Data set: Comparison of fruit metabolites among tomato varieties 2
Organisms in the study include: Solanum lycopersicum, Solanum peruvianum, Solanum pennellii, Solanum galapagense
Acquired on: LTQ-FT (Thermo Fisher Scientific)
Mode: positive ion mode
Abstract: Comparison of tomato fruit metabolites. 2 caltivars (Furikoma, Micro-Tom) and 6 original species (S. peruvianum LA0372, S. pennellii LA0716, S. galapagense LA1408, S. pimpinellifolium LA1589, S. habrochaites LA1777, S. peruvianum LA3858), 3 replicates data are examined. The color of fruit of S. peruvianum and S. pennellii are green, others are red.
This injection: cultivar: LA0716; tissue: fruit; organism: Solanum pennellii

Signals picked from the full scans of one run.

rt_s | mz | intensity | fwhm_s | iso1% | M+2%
186 | 570.327 | 2.9e4 | 47 | 82 | -
186 | 834.414 | 1.6e4 | 62 | - | -
188 | 818.419 | 8.7e4 | 89 | 97 | -
188 | 1101.701 | 7.9e4 | 24 | - | -
188 | 378.036 | 7.6e4 | 41 | - | -
188 | 265.954 | 7.5e4 | 27 | - | -
188 | 309.005 | 7.3e4 | 39 | 9 | 94
188 | 376.040 | 5.7e4 | 36 | - | -
188 | 553.263 | 5.2e4 | 14 | - | -
188 | 812.424 | 4.3e4 | 26 | - | -
188 | 540.614 | 4.0e4 | 11 | 59 | -
188 | 415.199 | 2.2e4 | 26 | - | -
188 | 553.931 | 1.5e4 | 21 | - | -
188 | 1361.272 | 1.4e4 | 26 | - | -
188 | 609.241 | 1.4e4 | 27 | - | -
188 | 830.396 | 1.1e4 | 13 | - | -
189 | 810.434 | 3.9e4 | 19 | - | -
189 | 415.450 | 1.8e4 | 23 | - | -
191 | 810.377 | 4.3e4 | 18 | 100 | -
191 | 235.183 | 1.7e4 | 11 | - | -
194 | 267.951 | 6.2e4 | 13 | - | -
194 | 313.993 | 1.7e4 | 27 | - | -
194 | 269.948 | 1.7e4 | 31 | - | -
194 | 1115.062 | 1.6e4 | 21 | - | -
194 | 1361.766 | 1.2e4 | 21 | - | -
201 | 553.602 | 2.8e4 | 25 | - | -
201 | 269.949 | 1.5e4 | 21 | - | -
201 | 1218.584 | 1.3e4 | 15 | - | -
202 | 1124.700 | 1.7e4 | 15 | - | -
202 | 610.263 | 1.3e4 | 13 | - | -
204 | 311.003 | 4.7e4 | 13 | - | -
209 | 610.303 | 1.5e4 | 42 | - | -
210 | 1123.698 | 2.8e4 | 15 | - | -
212 | 235.182 | 1.7e5 | 7 | 17 | -
212 | 376.042 | 5.2e4 | 13 | - | -
212 | 378.038 | 4.7e4 | 10 | - | -
214 | 311.997 | 1.1e5 | 7 | - | -
215 | 267.951 | 5.0e4 | 10 | - | -
219 | 540.949 | 1.8e4 | 15 | - | -
219 | 311.992 | 1.8e4 | 11 | - | -
220 | 818.415 | 4.5e4 | 10 | 74 | -
220 | 1102.703 | 3.8e4 | 11 | - | -
220 | 553.263 | 2.5e4 | 11 | - | -
220 | 380.034 | 1.8e4 | 18 | - | -
225 | 311.997 | 1.1e5 | 13 | - | -
225 | 553.268 | 2.8e4 | 31 | - | -
227 | 309.006 | 4.8e4 | 5 | - | -
232 | 235.183 | 2.1e4 | 11 | - | -
232 | 811.386 | 1.6e4 | 11 | - | -
233 | 1101.702 | 5.7e4 | 8 | - | -
233 | 265.954 | 5.4e4 | 36 | - | -
233 | 269.948 | 1.7e4 | 16 | - | -
233 | 1361.271 | 1.1e4 | 39 | - | -
236 | 311.997 | 9.7e4 | 10 | 11 | -
238 | 1217.582 | 1.7e4 | 15 | - | -
240 | 1124.690 | 2.3e4 | 36 | - | -
240 | 1139.661 | 1.7e4 | 47 | - | -
240 | 1114.557 | 1.6e4 | 18 | - | -
241 | 553.263 | 3.6e4 | 10 | - | -
241 | 1118.734 | 1.3e4 | 49 | - | -
241 | 1361.766 | 1.2e4 | 15 | - | -
241 | 415.450 | 1.2e4 | 44 | - | -
243 | 267.951 | 6.4e4 | 7 | - | -
245 | 1101.702 | 6.5e4 | 10 | - | -
245 | 309.995 | 6.5e4 | 10 | - | -
245 | 265.954 | 5.9e4 | 19 | - | -
245 | 376.039 | 5.7e4 | 52 | - | -
245 | 269.949 | 1.9e4 | 18 | - | -
245 | 811.906 | 1.7e4 | 50 | - | -
245 | 1115.059 | 1.5e4 | 11 | 73 | -
248 | 311.997 | 1.5e5 | 6 | - | -
248 | 376.042 | 6.6e4 | 11 | - | -
248 | 540.615 | 2.5e4 | 15 | - | -
251 | 553.598 | 3.5e4 | 29 | - | -
258 | 267.951 | 6.3e4 | 21 | - | -
258 | 265.954 | 6.3e4 | 20 | - | -
258 | 415.199 | 1.8e4 | 18 | - | -
259 | 311.995 | 1.7e5 | 18 | - | -
259 | 811.925 | 1.4e5 | 44 | - | -
259 | 378.036 | 6.6e4 | 70 | - | -
259 | 818.419 | 6.0e4 | 44 | 32 | -
259 | 812.425 | 3.3e4 | 98 | - | -
259 | 829.395 | 2.4e4 | 70 | 43 | -
259 | 1218.571 | 1.6e4 | 12 | - | -
259 | 834.414 | 1.6e4 | 46 | - | -
259 | 540.949 | 1.5e4 | 11 | - | -
259 | 553.935 | 1.4e4 | 11 | - | -
259 | 611.278 | 1.3e4 | 26 | - | -
259 | 1119.736 | 1.3e4 | 11 | - | -
259 | 313.993 | 1.2e4 | 44 | - | -
261 | 570.327 | 2.2e4 | 29 | - | -
261 | 269.949 | 1.6e4 | 20 | - | -
264 | 380.033 | 1.6e4 | 18 | - | -
264 | 312.999 | 1.5e4 | 23 | - | -
269 | 570.332 | 1.9e4 | 8 | - | -
274 | 1218.582 | 1.3e4 | 28 | - | -
276 | 267.951 | 5.3e4 | 8 | - | -
276 | 309.005 | 4.9e4 | 29 | - | -
276 | 1124.702 | 1.9e4 | 28 | - | -
276 | 821.914 | 1.1e4 | 68 | - | -
